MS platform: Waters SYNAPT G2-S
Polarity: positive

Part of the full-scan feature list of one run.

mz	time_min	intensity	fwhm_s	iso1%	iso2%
748.487	10.70	8.7e2	16	-	-
711.014	10.70	7.8e2	4	-	-
638.430	10.70	6.6e2	10	-	-
683.454	10.72	1.8e3	19	-	-
745.479	10.72	1.6e3	9	-	-
701.473	10.72	1.4e3	17	-	-
780.508	10.72	1.3e3	19	-	-
723.987	10.72	1.1e3	11	-	-
350.254	10.72	1.1e3	23	-	-
741.890	10.72	9.8e2	6	-	-
718.275	10.72	7.1e2	16	-	-
660.434	10.74	1.4e3	8	-	-
236.168	10.74	1.3e3	30	-	-
279.093	10.74	9.1e2	23	-	-
742.986	10.74	8.6e2	9	-	-
691.469	10.75	2.1e3	6	-	-
735.489	10.75	1.9e3	16	-	-
719.483	10.75	1.5e3	16	-	-
680.455	10.75	1.4e3	10	-	-
699.950	10.75	1.2e3	14	-	-
703.270	10.75	1.1e3	10	-	-
738.298	10.75	1.1e3	9	-	-
820.538	10.75	1.0e3	13	-	-
710.483	10.75	9.7e2	13	-	-
807.542	10.75	9.6e2	10	-	-
762.510	10.75	9.4e2	9	-	-
685.466	10.75	9.4e2	6	-	-
717.134	10.75	8.9e2	9	-	-
751.492	10.78	1.9e3	8	-	-
698.469	10.78	1.9e3	15	-	-
648.424	10.78	1.6e3	8	-	-
713.459	10.78	1.5e3	11	-	-
633.418	10.78	1.0e3	7	-	-
673.652	10.78	8.1e2	8	-	-
848.560	10.78	7.6e2	11	-	-
727.479	10.80	2.9e3	6	-	-
677.447	10.80	2.7e3	12	-	-
766.496	10.80	2.1e3	10	-	-
740.494	10.80	1.9e3	10	-	-
724.482	10.80	1.8e3	8	75	-
737.499	10.80	1.6e3	9	-	-
787.020	10.80	1.5e3	5	-	-
646.421	10.80	1.4e3	6	-	-
707.060	10.80	9.8e2	10	-	-
804.543	10.80	9.7e2	9	-	-
706.798	10.80	9.7e2	9	-	-
124.965	10.80	8.5e2	75	-	-
725.471	10.82	2.4e3	11	-	-
325.271	10.82	1.8e3	4	-	-
740.478	10.82	1.6e3	14	-	-
713.281	10.82	1.6e3	6	-	-
770.111	10.82	1.3e3	6	-	-
735.500	10.82	1.2e3	9	-	-
637.421	10.82	1.1e3	7	-	-
716.472	10.83	2.2e3	12	-	-
692.459	10.83	2.0e3	6	-	-
683.959	10.83	1.4e3	13	59	-
675.465	10.83	1.3e3	7	-	-
722.488	10.83	1.3e3	19	-	-
664.426	10.83	1.2e3	12	-	-
839.549	10.83	9.6e2	7	-	-
738.997	10.83	9.6e2	10	-	-
779.016	10.83	9.5e2	9	-	-
771.511	10.85	2.8e3	14	-	-
744.489	10.85	2.2e3	11	-	-
752.497	10.85	2.2e3	8	-	-
754.502	10.85	1.9e3	18	-	-
655.437	10.85	1.8e3	14	-	-
718.462	10.85	1.8e3	9	-	-
722.301	10.85	1.8e3	8	-	-
661.947	10.85	1.6e3	7	-	-
743.483	10.85	1.5e3	8	-	-
665.436	10.85	1.3e3	13	-	-
694.470	10.85	1.3e3	7	-	-
741.095	10.85	1.2e3	4	-	-
738.746	10.85	1.1e3	8	-	-
716.636	10.85	1.1e3	5	-	-
745.284	10.85	1.0e3	10	-	-
676.956	10.85	9.4e2	7	-	-
664.444	10.87	2.1e3	12	-	-
723.474	10.87	2.0e3	17	-	-
749.998	10.87	1.9e3	13	-	-
733.500	10.87	1.5e3	15	-	-
690.450	10.87	1.4e3	7	-	-
774.499	10.87	1.3e3	16	-	-
772.013	10.87	1.2e3	15	-	-
701.965	10.87	1.2e3	17	-	-
722.502	10.87	1.2e3	9	-	-
713.494	10.87	1.2e3	17	-	-
724.471	10.89	2.6e3	14	-	-
726.478	10.89	2.3e3	12	-	-
760.517	10.89	2.1e3	16	-	-
687.441	10.89	1.6e3	15	-	-
691.264	10.89	1.5e3	11	-	-
679.953	10.89	1.3e3	6	-	-
744.693	10.89	1.2e3	6	-	-
654.446	10.89	1.1e3	8	-	-
705.480	10.90	2.6e3	6	-	-
752.503	10.90	2.6e3	9	-	-
725.486	10.90	2.5e3	17	-	-
705.875	10.90	2.1e3	11	-	-
728.980	10.90	1.8e3	15	-	-
757.006	10.90	1.8e3	14	-	-
667.449	10.90	1.7e3	14	-	-
745.997	10.90	1.6e3	17	-	-
784.515	10.90	1.5e3	15	-	-
773.011	10.90	1.1e3	14	-	-
739.498	10.92	3.3e3	12	-	-
719.473	10.92	2.7e3	7	-	-
670.440	10.92	1.8e3	21	-	-
750.994	10.92	1.6e3	11	-	-
706.274	10.92	1.5e3	11	-	-
772.917	10.92	1.5e3	8	-	-
827.551	10.92	1.5e3	6	-	-
756.693	10.92	1.4e3	8	-	-
746.478	10.92	1.3e3	16	-	-
753.481	10.92	1.3e3	6	-	-
745.088	10.92	1.2e3	13	-	-
715.284	10.92	1.1e3	13	-	-
736.479	10.94	3.3e3	24	-	-
734.893	10.94	2.7e3	8	-	-
671.450	10.94	2.6e3	8	-	-
697.461	10.94	2.5e3	9	-	-
778.507	10.94	2.3e3	11	-	-
798.519	10.94	2.2e3	6	-	-
735.092	10.94	2.0e3	10	-	-
686.956	10.94	1.9e3	12	-	-
749.755	10.94	1.9e3	7	-	-
768.501	10.94	1.8e3	19	-	-
748.271	10.94	1.6e3	9	-	-
760.486	10.94	1.6e3	11	-	-
723.291	10.94	1.3e3	9	-	-
705.676	10.94	1.2e3	7	-	-
779.514	10.95	3.1e3	7	-	-
701.455	10.95	2.7e3	12	-	-
672.444	10.95	2.5e3	9	-	-
778.527	10.95	2.5e3	7	-	-
773.316	10.95	2.2e3	8	-	-
746.900	10.95	2.1e3	12	-	-
853.559	10.95	1.9e3	6	-	-
764.115	10.95	1.9e3	9	-	-
717.979	10.95	1.9e3	7	-	-
777.515	10.95	1.8e3	7	-	-
824.536	10.95	1.8e3	19	-	-
768.301	10.95	1.8e3	5	-	-
765.309	10.95	1.7e3	7	-	-
802.337	10.95	1.6e3	8	-	-
730.476	10.97	3.2e3	19	-	-
680.456	10.97	2.7e3	8	-	-
774.506	10.97	2.7e3	15	-	-
729.481	10.97	2.7e3	9	-	-
679.455	10.97	2.4e3	16	-	-
709.662	10.97	2.2e3	4	-	-
751.480	10.97	2.2e3	10	-	-
747.694	10.97	2.1e3	14	-	-
708.874	10.97	2.1e3	12	-	-
679.265	10.97	1.9e3	11	-	-
770.516	10.97	1.9e3	17	-	-
759.899	10.97	1.7e3	5	-	-
698.456	10.97	1.7e3	13	-	-
735.295	10.97	1.6e3	10	-	-
742.825	10.97	1.6e3	6	-	-
703.966	10.97	1.5e3	6	-	-
757.169	10.97	1.5e3	6	-	-
736.822	10.97	1.4e3	9	-	-
727.490	10.99	3.2e3	14	63	-
742.995	10.99	2.1e3	13	-	-
814.545	10.99	2.0e3	10	-	-
775.498	10.99	2.0e3	15	-	-
755.307	10.99	2.0e3	13	-	-
742.161	10.99	1.9e3	5	-	-
784.923	10.99	1.8e3	9	-	-
747.899	10.99	1.7e3	7	-	-
726.882	10.99	1.6e3	9	-	-
844.563	10.99	1.4e3	9	-	-
712.466	11.01	3.2e3	18	-	-
737.699	11.01	3.1e3	10	-	-
675.442	11.01	3.0e3	19	-	-
784.725	11.01	2.6e3	4	-	-
775.921	11.01	2.6e3	9	-	-
759.175	11.01	2.5e3	10	-	-
687.466	11.01	2.4e3	16	-	-
764.313	11.01	2.3e3	9	-	-
786.029	11.01	2.1e3	6	117	-
743.896	11.01	1.9e3	12	-	-
759.997	11.01	1.8e3	9	-	-
728.816	11.01	1.7e3	8	-	-
802.536	11.02	2.9e3	11	-	-
725.467	11.02	2.7e3	8	-	-
737.895	11.02	2.6e3	10	-	-
699.873	11.02	2.5e3	7	-	-
697.451	11.02	2.5e3	15	-	-
708.677	11.02	2.5e3	7	-	-
738.884	11.02	2.4e3	14	-	-
729.686	11.02	2.3e3	5	-	-
779.714	11.02	2.1e3	12	-	-
685.445	11.02	2.0e3	8	-	-
772.497	11.02	1.8e3	15	-	-
770.311	11.02	1.7e3	7	-	-
716.464	11.05	3.3e3	5	-	-
741.481	11.05	3.2e3	11	-	-
728.892	11.05	3.1e3	9	-	-
660.436	11.05	3.1e3	11	-	-
734.498	11.05	2.9e3	11	-	-
726.290	11.05	2.6e3	15	-	-
733.473	11.05	2.5e3	14	-	-
706.963	11.05	2.5e3	13	-	-
730.281	11.05	2.3e3	10	-	-
730.085	11.05	2.3e3	9	-	-
688.300	11.05	2.3e3	8	65	-
727.655	11.05	2.2e3	10	93	-
833.554	11.05	2.1e3	9	-	-
691.066	11.05	2.0e3	12	-	-
688.451	11.05	2.0e3	8	-	-
776.014	11.05	1.9e3	9	-	-
723.811	11.05	1.9e3	9	-	-
720.287	11.07	3.3e3	14	-	-
767.115	11.07	3.2e3	10	-	-
804.525	11.07	3.1e3	12	-	-
729.885	11.07	3.0e3	10	-	-
724.982	11.07	3.0e3	12	-	-
720.879	11.07	2.8e3	8	-	-
741.502	11.07	2.7e3	15	-	-
703.870	11.07	2.5e3	10	-	-
745.485	11.07	2.5e3	15	-	-
785.507	11.07	2.5e3	9	-	-
665.436	11.07	2.3e3	11	-	-
724.297	11.07	2.3e3	11	-	-
721.077	11.07	2.3e3	8	-	-
733.279	11.07	2.2e3	11	-	-
682.060	11.07	2.2e3	6	-	-
744.830	11.07	2.1e3	7	-	-
801.517	11.07	2.0e3	8	-	-
766.126	11.07	2.0e3	6	-	-
841.558	11.07	1.7e3	17	-	-
742.676	11.07	1.6e3	6	-	-
682.460	11.09	3.3e3	15	-	-
753.006	11.09	3.1e3	9	94	-
705.807	11.09	3.0e3	6	-	-
729.091	11.09	2.9e3	9	-	-
719.302	11.09	2.8e3	17	-	-
738.098	11.09	2.8e3	12	-	-
796.132	11.09	2.8e3	4	-	-
767.313	11.09	2.7e3	16	-	-
715.468	11.09	2.7e3	27	-	-
665.446	11.09	2.7e3	13	-	-
838.551	11.09	2.7e3	22	-	-
809.527	11.09	2.7e3	11	-	-
832.552	11.09	2.5e3	14	-	-
713.972	11.09	2.4e3	18	-	-
775.717	11.09	2.3e3	10	-	-
837.060	11.09	2.3e3	6	-	-
755.101	11.09	2.1e3	11	-	-
717.458	11.09	2.1e3	14	-	-
779.911	11.09	1.9e3	10	-	-
692.121	11.09	1.8e3	6	-	-
749.306	11.10	3.3e3	21	-	-
736.503	11.10	3.2e3	16	-	-
729.493	11.10	3.1e3	15	-	-
732.473	11.10	2.9e3	8	-	-
739.996	11.10	2.9e3	11	-	-
720.086	11.10	2.8e3	7	-	-
749.703	11.10	2.6e3	15	-	-
667.443	11.10	2.6e3	9	-	-
749.109	11.10	2.5e3	8	-	-
697.473	11.10	2.3e3	5	-	-
788.123	11.10	2.2e3	6	-	-
738.687	11.10	2.2e3	8	-	-
895.595	11.10	1.6e3	7	-	-
702.675	11.12	3.2e3	6	-	-
787.726	11.12	3.1e3	11	-	-
736.675	11.12	2.9e3	5	-	-
729.291	11.12	2.8e3	13	-	-
703.271	11.12	2.8e3	8	-	-
788.325	11.12	2.6e3	7	-	-
767.908	11.12	2.5e3	13	-	-
741.892	11.12	2.5e3	12	-	-
747.993	11.12	2.5e3	12	159	-
703.669	11.12	2.3e3	11	-	-
766.323	11.12	2.2e3	12	-	-
766.529	11.12	2.2e3	12	-	-
737.985	11.12	2.1e3	13	-	-
773.003	11.12	2.0e3	9	-	-
732.293	11.14	3.3e3	17	-	-
732.886	11.14	3.2e3	9	-	-
685.456	11.14	3.1e3	23	-	-
732.690	11.14	3.1e3	7	-	-
796.333	11.14	3.0e3	7	-	-
702.876	11.14	3.0e3	6	-	-
753.692	11.14	3.0e3	6	-	-
757.492	11.14	2.7e3	18	-	-
798.528	11.14	2.7e3	17	-	-
693.872	11.14	2.6e3	10	-	-
732.095	11.14	2.5e3	6	-	-
712.980	11.14	2.5e3	15	-	-
673.259	11.14	2.3e3	9	-	-
754.678	11.14	2.3e3	6	-	-
702.288	11.14	2.2e3	7	-	-
739.908	11.14	2.2e3	7	-	-
668.951	11.14	2.0e3	7	-	-
766.285	11.14	2.0e3	7	-	-
745.095	11.14	2.0e3	5	-	-
723.316	11.14	1.9e3	6	126	-
690.458	11.15	3.3e3	19	-	-
708.976	11.15	3.3e3	8	-	-
816.550	11.15	3.2e3	6	-	-
680.443	11.15	3.2e3	8	-	-
863.574	11.15	3.1e3	8	-	-
719.986	11.15	2.8e3	13	-	-
726.147	11.15	2.5e3	12	-	-
739.710	11.15	2.5e3	7	-	-
854.566	11.15	2.5e3	12	-	-
715.280	11.15	2.5e3	8	-	-
794.025	11.15	2.5e3	11	-	-
780.012	11.15	2.4e3	12	-	-
694.662	11.15	2.3e3	7	-	-
829.540	11.15	2.3e3	7	-	-
777.733	11.15	2.3e3	6	-	-
711.081	11.15	2.1e3	5	-	-
754.002	11.15	2.0e3	9	-	-
713.472	11.17	3.2e3	26	-	-
662.441	11.17	3.1e3	40	-	-
668.441	11.17	3.1e3	15	-	-
739.665	11.17	3.1e3	10	-	-
741.693	11.17	3.0e3	11	-	-
741.295	11.17	3.0e3	16	-	-
763.491	11.17	2.9e3	13	-	-
804.039	11.17	2.8e3	7	-	-
661.449	11.17	2.8e3	18	-	-
760.122	11.17	2.8e3	7	-	-
749.905	11.17	2.6e3	16	-	-
761.704	11.17	2.5e3	8	-	-
693.669	11.17	2.3e3	5	-	-
715.970	11.17	2.2e3	13	-	-
701.482	11.17	2.1e3	6	-	-
719.470	11.19	3.3e3	18	-	-
701.299	11.19	3.1e3	7	-	-
807.742	11.19	2.9e3	6	-	-
684.866	11.19	2.8e3	8	-	-
760.320	11.19	2.7e3	5	-	-
722.651	11.19	2.6e3	10	-	-
842.565	11.19	2.6e3	7	-	-
706.075	11.19	2.4e3	7	-	-
743.896	11.19	2.3e3	8	-	-
768.727	11.19	2.3e3	5	-	-
732.161	11.19	2.1e3	4	-	-
771.322	11.19	2.1e3	21	-	-
712.810	11.19	1.9e3	13	-	-
757.998	11.21	3.2e3	16	-	-
733.151	11.21	3.2e3	4	-	-
807.942	11.21	3.1e3	7	-	-
722.297	11.21	3.0e3	7	-	-
752.708	11.21	2.9e3	7	-	-
725.651	11.21	2.7e3	6	153	-
715.078	11.21	2.6e3	9	-	-
740.827	11.21	2.5e3	9	-	-
815.551	11.21	2.5e3	10	-	-
768.929	11.21	2.4e3	7	-	-
700.642	11.21	2.4e3	8	-	-
765.005	11.21	2.4e3	27	-	-
790.727	11.21	2.4e3	4	-	-
685.860	11.21	2.3e3	4	-	-
787.018	11.21	2.2e3	8	-	-
881.582	11.21	2.1e3	10	-	-
744.696	11.22	3.3e3	5	-	-
733.322	11.22	3.2e3	7	-	-
722.690	11.22	3.1e3	9	-	-
764.013	11.22	2.9e3	29	-	-
790.134	11.22	2.9e3	8	-	-
793.035	11.22	2.7e3	12	-	-
781.719	11.22	2.5e3	10	-	-
723.887	11.22	2.2e3	9	-	-
801.515	11.22	2.2e3	10	-	-
810.540	11.24	3.2e3	15	-	-
713.296	11.24	3.1e3	7	-	-
743.698	11.24	3.1e3	9	-	-
751.909	11.24	3.1e3	8	-	-
800.130	11.24	2.9e3	7	-	-
692.478	11.24	2.9e3	8	-	-
752.903	11.24	2.9e3	10	-	-
750.990	11.24	2.9e3	8	149	-
725.816	11.24	2.9e3	9	-	-
697.971	11.24	2.8e3	21	-	-
735.096	11.24	2.8e3	15	-	-
798.514	11.24	2.6e3	10	-	-
731.304	11.24	2.6e3	9	-	-
701.799	11.24	2.4e3	17	-	-
730.307	11.24	1.8e3	11	-	-
746.703	11.26	3.3e3	13	-	-
726.091	11.26	3.3e3	13	-	-
764.712	11.26	3.1e3	9	-	-
771.729	11.26	3.0e3	9	-	-
870.582	11.26	3.0e3	13	-	-
782.715	11.26	2.8e3	18	-	-
810.945	11.26	2.8e3	11	-	-
721.981	11.26	2.8e3	8	-	-
862.571	11.26	2.5e3	9	-	-
819.748	11.26	2.3e3	8	-	-
802.138	11.27	3.3e3	13	-	-
685.963	11.27	3.3e3	10	-	-
